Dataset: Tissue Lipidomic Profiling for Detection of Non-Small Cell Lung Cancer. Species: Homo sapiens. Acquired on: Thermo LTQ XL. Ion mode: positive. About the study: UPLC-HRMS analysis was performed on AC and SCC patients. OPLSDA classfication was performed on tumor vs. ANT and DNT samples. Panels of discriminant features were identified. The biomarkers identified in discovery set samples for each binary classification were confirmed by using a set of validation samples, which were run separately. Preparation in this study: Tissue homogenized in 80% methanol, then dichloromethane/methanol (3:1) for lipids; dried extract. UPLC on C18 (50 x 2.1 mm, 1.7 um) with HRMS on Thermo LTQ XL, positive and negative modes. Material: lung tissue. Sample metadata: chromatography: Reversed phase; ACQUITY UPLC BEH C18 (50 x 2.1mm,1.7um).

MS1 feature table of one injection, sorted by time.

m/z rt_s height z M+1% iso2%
484.282 454 4.6e6 - - -
762.538 454 3.3e6 1 61 -
746.509 454 2.7e6 - - -
806.605 454 1.8e6 1 79 -
786.531 454 1.4e6 - - -
738.623 454 1.1e6 - - -
765.641 454 9.1e5 - - -
144.102 454 7.8e5 - - -
736.541 456 3.1e6 - - -
764.574 456 2.7e6 - - -
383.140 456 2.4e6 - - -
1126.718 456 1.8e6 1 87 -
274.274 456 1.7e6 - - -
165.861 456 1.6e6 - - -
706.493 456 1.5e6 - - -
318.300 456 1.2e6 - - -
100.732 456 8.8e5 - - -
607.390 457 4.8e6 1 46 -
251.046 457 3.3e6 - - -
591.534 457 1.8e6 - - -
685.435 457 1.6e6 - - -
233.036 457 1.5e6 - - -
152.062 457 1.1e6 - - -
118.086 457 1.1e6 - - -
730.571 457 1.1e6 - - -
387.135 457 1.0e6 - - -
170.117 457 8.9e5 - - -
776.557 458 7.2e6 1 64 -
694.495 458 6.4e6 1 42 -
704.521 458 3.5e6 1 47 -
609.523 458 2.8e6 - - -
707.493 458 2.8e6 - - -
757.622 458 2.0e6 - - -
780.630 458 1.6e6 - - -
153.070 458 1.4e6 - - -
708.511 459 4.9e6 - - -
764.638 459 1.9e6 - - -
659.544 459 1.6e6 - - -
385.350 459 1.5e6 - - -
568.565 460 4.4e6 1 57 -
746.532 460 3.6e6 - - -
838.556 461 6.6e6 1 58 -
264.268 461 3.0e6 - - -
502.498 461 2.1e6 - - -
772.523 461 1.8e6 - - -
778.565 461 1.6e6 - - -
385.252 461 1.5e6 - - -
125.000 463 7.4e6 - - -
783.604 463 1.3e6 - - -
756.550 464 8.1e6 1 55 -
734.038 465 4.2e6 1 47 -
792.621 465 1.3e6 - - -
735.485 466 3.4e6 - - -
183.890 466 3.2e6 - - -
735.466 466 1.7e6 - - -
735.116 467 5.2e6 1 45 -
1018.667 467 1.8e6 - - -
159.042 468 3.8e6 - - -
183.767 468 1.3e6 - - -
184.141 468 1.1e6 - - -
385.252 468 1.1e6 - - -
735.018 469 1.9e6 - - -
739.582 469 1.8e6 - - -
125.000 471 6.0e6 - - -
1017.662 471 3.1e6 - - -
763.540 473 1.2e6 - - -
186.851 474 8.9e5 - - -
559.508 475 2.0e6 - - -
735.026 476 1.4e6 - - -
764.597 478 7.7e6 - - -
226.120 478 1.2e6 - - -
760.493 480 4.3e6 - - -
761.162 480 2.6e6 - - -
460.282 480 8.9e5 - - -
871.654 481 1.8e6 - - -
761.516 482 4.1e6 - - -
760.011 482 2.3e6 1 49 -
706.574 483 6.8e6 - - -
190.143 483 3.9e6 - - -
564.534 483 3.7e6 1 38 -
546.525 483 2.2e6 - - -
190.394 483 1.8e6 - - -
730.538 484 4.0e6 1 65 -
772.612 484 1.4e6 - - -
337.273 484 1.4e6 - - -
125.000 486 6.1e6 - - -
478.293 486 1.4e6 - - -
726.589 486 1.1e6 - - -
256.263 486 9.4e5 - - -
718.526 487 1.6e6 - - -
778.568 487 1.4e6 - - -
202.647 487 1.3e6 - - -
634.538 488 3.6e6 - - -
932.622 488 1.6e6 - - -
772.523 488 1.0e6 - - -
810.681 489 1.6e6 - - -
761.497 489 1.6e6 - - -
716.555 490 1.5e6 - - -
832.579 490 1.5e6 - - -
310.310 490 1.3e6 - - -
707.576 491 3.4e6 - - -
703.539 491 2.9e6 - - -
810.520 491 2.7e6 - - -
756.587 491 1.9e6 1 59 -
635.544 491 1.8e6 - - -
656.568 491 1.3e6 - - -
790.551 493 1.6e6 - - -
782.604 494 5.4e6 - - -
747.571 494 4.6e6 - - -
761.161 494 1.9e6 - - -
905.638 494 1.8e6 - - -
547.528 494 1.0e6 - - -
125.000 495 6.8e6 - - -
818.603 495 3.3e6 - - -
862.629 495 2.7e6 1 68 -
655.566 495 2.4e6 - - -
993.664 495 2.3e6 1 71 -
284.295 495 1.3e6 - - -
881.597 495 1.0e6 - - -
742.573 496 6.3e6 1 47 -
762.531 496 2.6e6 1 56 -
772.614 496 1.4e6 - - -
880.589 498 2.9e6 - - -
889.578 498 1.6e6 - - -
385.252 499 1.2e6 - - -
140.011 499 6.7e5 - - -
537.535 501 5.0e6 - - -
735.119 501 1.5e6 - - -
502.292 501 1.1e6 - - -
812.542 502 6.5e6 - - -
787.210 502 2.3e6 - - -
786.504 503 4.7e6 1 41 -
787.527 503 4.3e6 - - -
196.647 503 4.3e6 - - -
580.538 503 2.5e6 - - -
786.014 503 1.9e6 - - -
856.592 504 4.0e6 - - -
675.516 504 1.4e6 - - -
778.566 504 1.1e6 - - -
539.541 504 7.9e5 - - -
579.534 506 6.9e6 - - -
196.898 506 2.0e6 - - -
863.562 506 1.5e6 - - -
383.330 506 1.1e6 - - -
765.561 508 1.7e6 - - -
552.506 508 9.7e5 - - -
786.662 510 8.2e6 - - -
688.527 510 4.0e6 - - -
813.545 510 3.3e6 - - -
764.557 511 3.1e6 - - -
887.565 511 3.0e6 - - -
780.588 511 1.5e6 - - -
787.000 511 1.3e6 - - -
837.545 511 1.2e6 - - -
907.610 512 1.6e6 - - -
548.540 512 9.8e5 - - -
1001.670 513 3.6e6 1 58 -
711.550 513 2.5e6 - - -
284.294 513 1.4e6 - - -
728.601 515 5.0e6 1 42 -
658.540 516 6.0e6 1 38 28
764.542 516 2.5e6 - - -
675.516 516 1.2e6 - - -
318.300 516 9.2e5 - - -
710.547 517 3.8e6 - - -
951.654 517 2.8e6 1 86 -
689.529 517 1.6e6 - - -
797.585 517 1.0e6 - - -
707.575 517 1.0e6 - - -
522.516 517 1.0e6 - - -
806.567 519 1.9e6 1 37 -
708.543 519 1.9e6 - - -
721.507 519 1.6e6 1 71 -
863.633 519 1.4e6 - - -
220.072 519 1.2e6 - - -
327.078 519 1.0e6 - - -
328.321 519 9.2e5 - - -
546.524 519 6.8e5 - - -
888.568 520 1.1e6 - - -
296.258 520 7.7e5 - - -
192.135 521 1.0e6 - - -
598.485 521 9.9e5 - - -
798.602 521 7.9e5 - - -
628.538 523 4.8e6 - - -
758.600 523 2.0e6 1 65 -
844.651 523 1.6e6 - - -
785.996 523 1.3e6 - - -
734.024 523 9.2e5 - - -
855.622 524 3.3e6 1 67 -
631.566 524 2.6e6 1 46 -
383.330 524 1.3e6 - - -
907.609 524 9.9e5 - - -
276.134 525 1.8e6 - - -
818.578 525 1.6e6 - - -
908.621 525 1.5e6 - - -
607.557 526 4.0e6 - - -
313.273 526 1.2e6 - - -
773.643 526 8.9e5 - - -
823.640 527 6.2e6 1 19 -
906.642 527 2.2e6 - - -
179.641 528 1.4e6 - - -
889.577 528 1.4e6 - - -
197.637 528 8.3e5 - - -
872.654 530 1.6e6 - - -
798.598 530 1.6e6 - - -
909.622 530 1.4e6 - - -
905.636 531 3.6e6 - - -
718.508 531 1.7e6 - - -
655.566 531 6.4e5 - - -
179.892 531 5.9e5 - - -
762.532 532 1.4e6 - - -
867.589 532 1.4e6 - - -
731.539 532 1.2e6 - - -
734.038 532 8.9e5 - - -
552.535 533 4.4e6 1 40 -
534.524 533 3.6e6 1 39 -
354.337 533 8.2e5 - - -
369.351 534 9.4e5 - - -
723.512 535 1.2e6 - - -
807.573 535 1.1e6 - - -
836.670 535 9.5e5 - - -
144.102 535 6.6e5 - - -
313.273 538 1.2e6 - - -
214.180 538 9.4e5 - - -
751.593 539 4.0e6 - - -
734.021 540 9.6e5 - - -
802.575 540 8.9e5 - - -
203.151 540 8.2e5 - - -
835.667 541 1.9e6 - - -
848.651 541 1.3e6 - - -
749.532 542 1.4e6 - - -
785.650 543 3.9e6 - - -
604.537 543 3.6e6 - - -
804.574 543 2.9e6 1 66 -
777.644 543 1.7e6 - - -
816.626 543 1.7e6 - - -
804.664 543 1.6e6 - - -
977.668 543 1.2e6 - - -
530.324 543 1.1e6 - - -
122.081 547 1.9e6 - - -
180.396 547 6.7e5 - - -
603.534 548 7.2e6 - - -
803.662 548 3.1e6 - - -
764.544 548 1.4e6 - - -
907.608 548 9.3e5 - - -
824.613 549 6.1e6 1 58 -
842.590 549 4.0e6 - - -
837.546 549 1.2e6 - - -
312.191 549 7.5e5 - - -
846.636 550 1.4e6 1 58 -
226.120 550 1.1e6 - - -
844.595 550 9.1e5 - - -
952.658 550 8.1e5 - - -
881.638 552 1.1e6 1 57 -
831.685 554 1.8e6 - - -
760.643 555 2.3e6 - - -
750.618 555 1.2e6 - - -
720.675 555 1.2e6 - - -
763.533 555 1.1e6 - - -
765.643 556 1.7e6 - - -
880.589 556 1.4e6 - - -
836.544 556 1.2e6 - - -
180.145 556 1.2e6 - - -
730.539 556 1.1e6 - - -
171.149 556 6.3e5 - - -
830.682 557 6.5e6 - - -
383.330 557 1.5e6 - - -
341.305 557 1.4e6 - - -
780.632 557 6.4e5 - - -
102.092 559 3.9e6 - - -
707.574 559 8.8e5 - - -
1017.663 559 7.7e5 - - -
186.899 559 5.1e5 - - -
864.646 560 3.6e6 - - -
888.567 560 1.2e6 - - -
369.428 560 9.4e5 - - -
158.117 560 8.3e5 - - -
749.615 561 6.5e6 - - -
843.593 561 2.6e6 - - -
762.529 561 1.9e6 - - -
674.511 561 9.9e5 - - -
186.649 561 9.7e5 - - -
618.517 561 9.4e5 - - -
824.674 561 9.1e5 - - -
764.639 562 2.8e6 - - -
764.558 562 1.9e6 - - -
630.553 562 1.3e6 - - -
658.540 562 1.1e6 - - -
779.653 562 7.4e5 - - -
837.545 562 6.8e5 - - -
854.576 562 5.5e5 - - -
826.628 563 1.7e6 - - -
599.503 563 1.1e6 - - -
908.619 563 9.6e5 - - -
284.295 564 1.4e6 - - -
270.315 564 9.6e5 - - -
746.563 566 7.1e6 - - -
865.650 566 2.0e6 - - -
103.112 567 4.3e6 - - -
776.635 567 2.1e6 - - -
640.624 567 1.8e6 - - -
617.513 567 1.8e6 - - -
639.495 567 1.6e6 - - -
723.513 567 1.1e6 - - -
214.180 567 9.7e5 - - -
765.562 567 9.6e5 - - -
756.581 568 2.9e6 - - -
743.576 568 2.1e6 - - -
738.624 568 1.8e6 1 62 -
786.676 568 1.5e6 - - -
741.526 568 1.5e6 - - -
778.649 568 1.5e6 - - -
808.620 568 1.2e6 - - -
318.300 568 1.1e6 - - -
818.639 568 8.6e5 - - -
388.393 568 8.5e5 - - -
780.550 568 7.7e5 - - -
827.628 568 6.6e5 - - -
740.557 569 5.2e6 1 47 -
429.373 569 1.6e6 - - -
951.654 569 9.8e5 - - -
777.608 569 8.7e5 - - -
816.624 569 7.4e5 - - -
172.206 569 5.8e5 - - -
775.632 570 4.1e6 - - -
643.529 570 1.2e6 - - -
767.540 570 1.0e6 - - -
585.528 570 8.0e5 - - -
123.055 570 7.0e5 - - -
832.581 571 1.0e6 1 64 -
839.565 571 9.2e5 - - -
186.149 571 8.4e5 - - -
119.107 571 6.6e5 - - -
890.661 573 1.2e6 - - -
524.540 573 9.6e5 - - -
863.562 573 8.6e5 - - -
356.352 573 7.3e5 - - -
226.120 573 6.3e5 - - -
686.571 574 1.4e6 - - -
144.982 574 8.9e5 - - -
261.242 574 5.1e5 - - -
881.639 575 7.9e5 - - -
777.642 575 7.9e5 - - -
862.629 576 1.9e6 1 47 -
748.528 576 1.8e6 - - -
797.583 576 1.0e6 - - -
717.559 576 6.6e5 - - -
183.890 576 4.5e5 - - -
717.590 577 1.3e6 - - -
690.541 577 6.4e5 - - -
774.539 578 2.3e6 1 63 -
860.613 578 8.7e5 - - -
118.065 578 6.6e5 - - -
773.584 580 1.8e6 - - -
823.669 580 1.4e6 - - -
824.557 580 6.3e5 - - -
284.331 580 4.5e5 - - -
484.282 581 1.9e6 - - -
364.261 581 1.1e6 - - -
275.258 581 9.3e5 - - -
171.149 581 8.5e5 - - -
801.652 582 3.2e6 1 48 -
188.137 582 8.3e5 - - -
430.376 582 6.6e5 - - -
561.524 583 5.2e6 1 35 -
339.289 583 3.3e6 1 27 -
734.637 583 1.2e6 - - -
818.638 584 6.8e5 - - -
485.286 584 6.4e5 - - -
188.388 584 5.0e5 - - -
847.689 585 3.5e6 1 54 20
550.555 585 9.2e5 - - -
175.633 585 9.0e5 - - -
392.292 585 7.9e5 - - -
554.550 585 7.4e5 - - -
312.191 585 6.5e5 - - -
119.107 585 6.4e5 - - -
291.216 585 6.4e5 - - -
758.603 587 3.4e6 - - -
462.297 587 2.5e6 1 27 -
132.102 587 6.4e5 - - -
480.308 588 4.7e6 1 29 -
502.292 588 2.8e6 1 39 -
200.164 588 8.5e5 - - -
797.584 588 8.4e5 - - -
369.351 589 1.6e6 - - -
702.478 589 1.4e6 - - -
687.574 589 1.2e6 - - -
907.609 589 6.5e5 - - -
868.605 590 1.5e6 - - -
263.237 590 8.2e5 - - -
552.535 590 7.3e5 - - -
742.618 590 6.7e5 - - -
360.362 590 5.0e5 - - -
766.574 591 7.3e6 1 48 -
757.554 591 2.0e6 - - -
361.274 591 1.5e6 1 31 -
759.605 591 1.4e6 - - -
137.046 591 9.5e5 - - -
551.559 591 5.8e5 - - -
